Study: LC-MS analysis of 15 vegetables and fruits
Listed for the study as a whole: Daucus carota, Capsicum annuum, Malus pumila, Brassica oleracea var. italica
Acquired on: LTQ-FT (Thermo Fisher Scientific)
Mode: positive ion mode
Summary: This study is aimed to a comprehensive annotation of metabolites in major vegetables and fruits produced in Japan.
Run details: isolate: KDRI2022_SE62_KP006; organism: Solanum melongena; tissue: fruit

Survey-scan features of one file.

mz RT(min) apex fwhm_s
463.134 29.53 5.4e4 33
314.180 29.53 2.1e4 17
773.213 29.53 2.0e4 42
384.114 29.61 9.2e4 28
791.222 29.70 1.2e5 27
357.212 29.77 9.1e4 21
927.348 29.77 4.5e4 30
286.176 29.77 3.8e4 25
262.092 29.77 3.7e4 31
219.134 29.77 3.2e4 21
955.297 29.77 2.5e4 42
249.206 29.77 1.6e4 55
287.221 29.77 1.2e4 37
413.191 29.86 7.6e4 32
384.186 29.86 3.6e4 25
415.217 29.86 2.0e4 55
705.164 29.86 1.9e4 30
391.283 29.86 1.7e4 42
1012.249 29.95 7.2e4 32
433.123 29.95 3.7e4 34
519.228 29.95 3.4e4 20
707.183 29.95 3.1e4 29
547.277 29.95 1.4e4 30
601.202 30.03 1.1e5 19
257.649 30.03 5.3e4 24
367.269 30.03 4.5e4 15
198.185 30.03 1.2e4 38
636.247 30.11 1.5e4 38
344.181 30.18 6.2e4 32
475.239 30.23 7.6e4 32
729.340 30.23 6.7e4 27
609.292 30.23 5.2e4 26
352.222 30.23 2.2e4 31
674.334 30.30 1.1e5 30
251.103 30.30 2.1e4 36
470.249 30.38 7.9e4 17
449.254 30.46 8.3e4 19
473.222 30.46 7.8e4 30
265.154 30.46 6.9e4 20
635.243 30.46 5.6e4 51
686.333 30.53 8.2e4 32
612.643 30.53 8.0e4 43
671.956 30.53 7.9e4 32
846.062 30.53 3.9e4 40
676.597 30.53 3.5e4 35
1127.645 30.53 3.3e4 45
251.173 30.53 1.8e4 39
677.021 30.63 1.4e5 39
614.740 30.63 1.2e5 35
750.202 30.63 1.0e5 39
234.112 30.63 1.0e5 18
249.123 30.63 9.5e4 39
747.084 30.63 8.8e4 39
674.480 30.63 8.6e4 39
853.351 30.63 8.4e4 22
748.641 30.63 7.9e4 39
964.822 30.63 7.1e4 35
531.254 30.63 6.3e4 26
615.789 30.63 5.9e4 22
967.419 30.63 5.8e4 39
610.566 30.63 4.5e4 26
751.773 30.63 3.3e4 24
499.333 30.63 3.3e4 28
675.327 30.63 2.6e4 56
463.109 30.70 6.3e4 26
251.085 30.70 1.5e4 44
583.307 30.76 1.3e5 31
481.202 30.76 6.3e4 36
1012.242 30.76 3.2e4 39
613.316 30.82 6.1e4 30
472.243 30.82 3.7e4 16
330.202 30.82 3.6e4 13
823.301 30.90 2.5e4 16
426.171 30.97 2.8e4 21
708.187 30.97 2.6e4 26
485.274 30.97 1.4e4 17
945.186 30.97 1.2e4 43
706.254 31.04 9.2e4 27
428.249 31.04 2.1e4 22
361.690 31.04 2.0e4 17
368.680 31.04 1.7e4 22
832.196 31.04 1.4e4 29
631.197 31.11 1.4e5 29
516.266 31.11 6.9e4 22
517.154 31.11 4.7e4 24
544.260 31.11 3.7e4 22
584.205 31.19 7.6e4 29
229.154 31.19 2.5e4 29
919.248 31.19 2.1e4 34
757.368 31.19 1.6e4 21
261.144 31.27 3.4e4 21
442.202 31.27 2.7e4 30
529.303 31.27 2.4e4 26
601.201 31.27 2.4e4 43
962.238 31.27 2.1e4 38
692.161 31.27 1.4e4 30
292.606 31.27 1.4e4 21
287.221 31.27 1.3e4 182
419.755 31.38 1.2e5 21
469.281 31.38 7.3e4 16
383.228 31.38 3.5e4 34
1059.259 31.38 2.9e4 84
492.161 31.46 4.4e4 30
841.202 31.46 3.1e4 44
610.139 31.46 2.6e4 20
444.212 31.46 2.4e4 30
589.296 31.54 8.9e4 25
346.197 31.54 4.9e4 24
591.147 31.54 1.9e4 29
1013.244 31.54 1.8e4 36
675.336 31.54 1.7e4 35
1034.369 31.61 6.3e4 24
660.275 31.61 4.8e4 19
955.295 31.61 4.4e4 73
318.154 31.61 4.3e4 35
268.202 31.61 1.2e4 60
381.223 31.68 1.0e5 77
264.147 31.68 6.0e4 26
586.296 31.68 5.5e4 37
426.170 31.68 2.7e4 30
358.147 31.68 2.2e4 54
1060.261 31.68 1.7e4 89
615.181 31.68 1.1e4 28
527.286 31.77 1.2e5 22
374.121 31.77 5.7e4 49
472.244 31.77 4.4e4 32
872.316 31.77 2.8e4 29
618.237 31.77 2.7e4 48
530.281 31.87 2.6e4 24
391.284 31.87 2.1e4 234
348.177 31.87 1.2e4 24
394.164 31.97 1.0e5 24
953.281 31.97 6.7e4 35
602.328 31.97 6.0e4 18
267.170 31.97 5.8e4 24
462.253 31.97 2.5e4 24
557.292 31.97 2.2e4 24
470.227 32.08 2.7e4 55
430.266 32.08 1.6e4 24
635.241 32.08 1.2e4 41
229.154 32.17 2.7e4 28
502.149 32.17 1.5e4 26
342.155 32.17 1.3e4 23
392.148 32.27 1.2e5 28
463.134 32.27 5.4e4 28
526.287 32.36 8.2e4 20
658.153 32.36 2.6e4 25
457.254 32.36 2.2e4 26
512.269 32.36 2.0e4 20
231.170 32.36 1.7e4 20
530.185 32.36 1.7e4 25
779.326 32.43 1.2e5 20
442.170 32.51 7.1e4 19
593.307 32.51 1.8e4 25
844.347 32.51 1.3e4 29
751.398 32.59 1.2e5 24
600.312 32.59 1.0e5 27
529.182 32.59 5.6e4 29
485.163 32.59 1.6e4 19
344.181 32.59 1.4e4 27
967.413 32.59 1.4e4 38
424.264 32.59 1.3e4 25
464.235 32.68 2.4e4 23
838.429 32.75 1.0e5 21
250.131 32.75 8.0e4 36
637.317 32.75 7.9e4 15
345.133 32.75 3.2e4 15
294.145 32.75 2.2e4 21
603.720 32.75 1.9e4 17
723.180 32.75 1.9e4 25
492.266 32.75 1.5e4 26
476.262 32.75 1.2e4 60
750.980 32.75 1.1e4 27
789.208 32.81 1.2e5 20
705.167 32.81 4.4e4 35
422.081 32.81 3.6e4 30
614.740 32.81 3.3e4 112
674.481 32.81 2.7e4 49
346.198 32.81 2.4e4 15
367.150 32.81 2.1e4 25
657.146 32.81 1.8e4 16
303.050 32.81 1.7e4 30
745.137 32.87 8.2e4 30
768.232 32.87 6.1e4 30
729.164 32.87 4.3e4 41
734.143 32.87 3.7e4 16
766.218 32.87 3.5e4 30
312.191 32.87 2.8e4 39
375.142 32.87 2.4e4 44
801.120 32.87 2.2e4 30
487.122 32.87 2.0e4 30
414.095 32.87 1.7e4 25
619.241 32.87 1.6e4 35
295.060 32.87 1.5e4 30
751.148 32.87 1.5e4 30
1057.256 32.87 1.5e4 43
413.141 33.02 1.2e5 23
417.235 33.02 4.4e4 22
636.313 33.09 8.8e4 19
721.197 33.09 5.4e4 44
752.236 33.09 3.5e4 30
307.168 33.09 3.1e4 22
511.204 33.09 3.0e4 23
1413.357 33.09 2.9e4 30
918.290 33.09 1.4e4 24
647.240 33.09 1.3e4 17
332.181 33.09 1.3e4 19
198.185 33.09 1.3e4 169
351.140 33.18 1.5e4 17
503.147 33.18 1.4e4 17
673.336 33.18 1.4e4 27
470.228 33.25 1.4e5 29
389.108 33.25 5.7e4 29
941.319 33.25 5.3e4 19
390.175 33.25 3.2e4 19
820.294 33.25 1.8e4 33
461.073 33.25 1.5e4 19
563.311 33.30 1.0e5 14
786.163 33.30 3.0e4 33
838.289 33.30 2.0e4 24
183.065 33.30 1.9e4 24
704.372 33.30 1.7e4 14
383.074 33.30 1.3e4 19
431.153 33.30 1.1e4 24
629.171 33.36 4.0e4 33
598.235 33.36 1.8e4 24
1124.119 33.36 1.2e4 52
967.414 33.36 1.1e4 29
856.439 33.41 6.7e4 16
953.282 33.41 5.8e4 29
300.191 33.49 3.9e4 41
502.255 33.49 3.0e4 18
389.159 33.49 2.9e4 23
488.237 33.49 2.7e4 29
510.244 33.57 7.7e4 20
461.224 33.57 5.9e4 26
506.281 33.57 4.5e4 20
533.129 33.65 5.5e4 22
745.135 33.65 4.2e4 22
534.177 33.65 2.7e4 33
347.218 33.65 2.0e4 22
1057.244 33.74 3.8e4 30
375.144 33.74 2.4e4 17
483.114 33.74 1.6e4 22
472.243 33.80 3.9e4 44
427.206 33.80 2.0e4 22
417.233 33.85 4.0e4 22
957.317 33.85 2.2e4 26
823.314 33.85 1.6e4 29
840.316 33.93 1.4e5 39
962.238 33.93 8.2e4 25
751.769 33.93 4.8e4 30
944.301 33.93 3.0e4 25
673.637 33.93 2.8e4 67
839.156 33.93 2.0e4 34
673.217 34.01 1.4e5 25
677.019 34.01 1.2e5 25
750.203 34.01 9.3e4 25
612.643 34.01 8.8e4 25
674.480 34.01 8.4e4 22
964.821 34.01 8.1e4 29
748.637 34.01 7.5e4 27
843.092 34.01 7.5e4 39
910.270 34.01 5.0e4 25
595.373 34.01 4.9e4 27
676.597 34.01 3.0e4 21
909.236 34.01 3.0e4 21
671.965 34.09 5.6e4 30
959.675 34.09 4.6e4 30
480.267 34.09 4.4e4 34
670.702 34.09 3.3e4 25
610.560 34.09 3.1e4 34
441.847 34.09 2.1e4 68
547.190 34.15 1.4e5 22
549.205 34.15 5.4e4 17
822.308 34.15 4.0e4 39
667.262 34.22 1.1e5 27
869.424 34.22 9.1e4 17
955.301 34.30 2.8e4 84
710.191 34.30 2.0e4 19
921.273 34.37 1.9e4 43
283.175 34.44 1.4e5 18
328.233 34.44 8.9e4 18
462.232 34.44 7.7e4 18
427.196 34.44 6.1e4 18
300.201 34.44 4.7e4 18
547.322 34.54 4.0e4 15
962.248 34.54 3.1e4 44
971.327 34.60 1.3e5 15
177.054 34.65 1.0e5 24
449.311 34.65 8.9e4 19
248.128 34.65 2.7e4 19
610.568 34.65 1.6e4 34
697.317 34.70 1.0e5 15
548.106 34.70 9.9e4 34
798.386 34.70 8.0e4 19
793.181 34.70 3.2e4 53
450.196 34.76 8.0e4 17
1012.246 34.76 4.7e4 20
854.332 34.76 3.4e4 35
824.322 34.85 8.6e4 28
443.250 34.85 7.6e4 20
627.796 34.85 4.2e4 20
865.182 34.85 3.1e4 39
611.159 34.85 1.6e4 26
472.244 34.94 1.2e5 21
657.345 34.94 8.1e4 16
299.112 34.94 5.5e4 25
625.175 34.94 5.2e4 21
204.087 34.94 3.6e4 29
1057.238 34.94 2.5e4 66
234.097 34.94 1.6e4 21
461.106 34.94 1.2e4 21
721.196 35.03 1.0e5 58
577.155 35.03 6.8e4 57
312.191 35.03 6.1e4 46
957.311 35.03 4.3e4 29
756.235 35.03 3.4e4 48
325.091 35.03 3.1e4 72
901.263 35.03 1.3e4 21
198.185 35.12 1.2e4 39
724.207 35.19 1.3e5 34
1057.249 35.19 3.2e4 33
515.118 35.25 2.7e4 23
747.085 35.33 9.3e4 23
185.165 35.33 7.5e4 18
862.004 35.33 6.1e4 23
861.409 35.33 4.9e4 23
613.165 35.33 2.8e4 27
674.481 35.41 8.3e4 14
861.805 35.41 6.4e4 23
867.201 35.41 6.3e4 14
861.600 35.41 4.7e4 23
718.169 35.41 4.3e4 23
862.204 35.41 3.6e4 19
750.984 35.41 3.2e4 14
389.107 35.41 2.2e4 23
617.234 35.57 5.4e4 40
843.093 35.65 1.1e5 45
748.638 35.65 8.8e4 41
468.282 35.65 7.4e4 13
676.597 35.65 3.1e4 48
614.738 35.71 1.4e5 41
675.747 35.71 1.4e5 41
750.203 35.71 1.4e5 32
677.019 35.71 1.3e5 41
685.329 35.71 1.3e5 17
597.144 35.71 1.1e5 22
671.961 35.71 8.8e4 45
962.235 35.71 8.3e4 45
222.112 35.71 6.9e4 13
967.429 35.71 6.1e4 29
615.789 35.71 6.0e4 45
670.705 35.71 5.1e4 53
610.564 35.71 5.1e4 41
474.072 35.71 4.7e4 22
351.129 35.71 4.6e4 22
474.029 35.71 3.9e4 18
473.985 35.71 3.7e4 22
822.309 35.78 1.1e5 33
529.182 35.78 9.2e4 38
506.250 35.78 8.1e4 22
475.334 35.78 4.8e4 22
611.603 35.78 4.1e4 62
475.182 35.78 3.3e4 17
295.129 35.86 7.9e4 20
488.240 35.86 6.6e4 39
249.206 35.86 2.8e4 155
457.111 35.94 2.7e4 17
599.187 36.05 1.3e5 22
601.198 36.05 1.3e4 34
757.218 36.14 1.3e5 14
893.234 36.14 4.3e4 18
721.197 36.22 1.4e5 34
365.157 36.22 8.0e4 18
697.234 36.22 4.0e4 22
535.181 36.22 3.6e4 22
295.164 36.22 3.2e4 18
161.107 36.22 2.9e4 18
357.118 36.29 1.1e5 28
445.265 36.29 9.1e4 17
858.365 36.29 6.9e4 28
510.282 36.29 4.4e4 17
953.987 36.29 3.5e4 12
470.228 36.35 5.9e4 17
756.881 36.35 3.1e4 17
830.211 36.35 2.3e4 19
813.186 36.42 8.4e4 28
502.255 36.42 6.9e4 33
536.260 36.42 4.1e4 33
1012.247 36.42 3.5e4 43
538.157 36.42 1.5e4 23
918.967 36.51 7.3e4 25
174.112 36.51 1.1e4 25
731.860 36.61 7.6e4 20
955.294 36.61 1.6e4 50
408.180 36.69 1.2e5 20
529.181 36.69 9.2e4 35
822.309 36.69 6.5e4 38
188.164 36.69 5.9e4 24
